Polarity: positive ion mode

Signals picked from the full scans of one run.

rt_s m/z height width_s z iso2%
265 1467.316 2.3e1 3 - -
265 340.051 2.2e1 6 - -
266 681.131 7.9e1 4 - -
266 1573.409 7.0e1 3 1 39
266 625.767 6.1e1 2 - -
266 1464.297 5.0e1 3 - -
266 819.197 8.4e1 4 - -
266 219.102 6.1e1 2 - -
266 680.105 4.9e1 5 - -
266 663.127 4.1e1 4 - -
267 785.196 3.7e1 5 - -
267 421.070 2.3e1 5 - -
267 566.161 2.2e1 6 - -
268 804.436 3.0e1 3 - -
268 209.079 3.3e1 5 - -
269 611.165 7.5e1 7 - -
269 249.118 3.0e1 4 - -
269 496.226 8.1e1 5 - -
269 736.734 3.8e1 4 - -
270 497.230 4.6e1 2 - -
270 515.234 2.4e1 5 - -
271 536.226 5.1e1 7 - -
271 593.155 7.5e1 5 - -
271 597.185 4.5e1 7 - -
271 686.159 4.4e1 4 - -
272 705.125 3.1e1 5 - -
272 332.220 7.7e1 3 - -
272 403.156 1.8e1 4 - -
273 141.960 4.1e1 14 - -
273 235.180 1.7e1 3 - -
274 435.127 4.2e1 3 - -
274 111.981 1.7e1 5 - -
274 611.157 6.6e1 5 - -
276 130.967 5.3e1 25 - -
276 186.960 3.6e1 12 - -
277 578.167 3.7e1 4 - -
277 612.160 2.8e1 5 - -
277 581.149 5.7e1 5 - -
278 378.096 3.1e1 2 - -
278 363.145 5.5e1 3 - -
279 163.133 6.0e1 3 - -
279 356.229 5.6e1 3 - -
279 193.086 4.7e1 3 - -
280 137.063 7.2e1 5 - -
280 559.165 4.7e1 5 - -
280 526.097 1.8e1 4 - -
281 340.132 2.8e1 3 - -
281 229.977 2.1e1 3 - -
282 165.056 7.9e1 4 - -
282 318.187 3.5e1 4 - -
282 856.194 2.4e1 4 - -
282 579.188 1.9e1 2 - -
283 584.235 3.9e1 3 - -
283 589.190 2.1e1 4 - -
283 263.094 3.9e1 3 - -
284 374.142 2.0e1 3 - -
284 113.965 6.3e1 26 - -
285 831.234 5.2e1 3 - -
285 833.239 1.9e1 3 - -
285 110.017 1.9e1 3 - -
287 344.259 5.2e1 5 - -
287 128.953 5.4e1 11 - -
287 186.958 4.1e1 6 - -
287 141.958 3.4e1 7 - -
288 113.967 5.5e1 9 - -
288 565.144 2.3e1 4 - -
288 597.185 1.9e1 6 - -
288 112.017 2.6e1 14 - -
289 596.163 4.9e1 7 - -
289 463.125 3.2e1 4 - -
290 207.065 6.7e1 3 - -
290 758.697 3.8e1 5 - -
290 821.241 2.4e1 5 - -
290 761.379 2.1e1 3 - -
290 464.137 1.7e1 5 - -
291 856.141 5.5e1 4 - -
291 428.070 3.2e1 3 2 -
291 764.202 2.1e1 4 - -
291 858.157 2.0e1 4 - -
291 854.129 6.9e1 4 - -
291 833.211 4.3e1 3 - -
292 1624.358 5.2e1 3 1 59
292 813.184 4.5e1 4 - -
292 815.194 3.5e1 5 - -
292 679.104 2.8e1 3 - -
292 1571.429 8.2e1 3 - -
292 812.657 3.8e1 3 - -
293 1542.427 7.6e1 4 - -
293 798.182 5.4e1 5 - -
293 1264.374 4.5e1 3 - -
293 785.192 4.0e1 4 - -
293 774.919 7.3e1 5 - -
293 826.141 6.8e1 5 1 -
293 827.132 5.0e1 4 - -
293 211.132 3.0e1 5 - -
293 786.210 2.5e1 5 - -
293 479.098 2.0e1 5 - -
294 1595.359 7.3e1 5 1 -
294 413.070 4.6e1 4 - -
294 787.214 2.1e1 4 - -
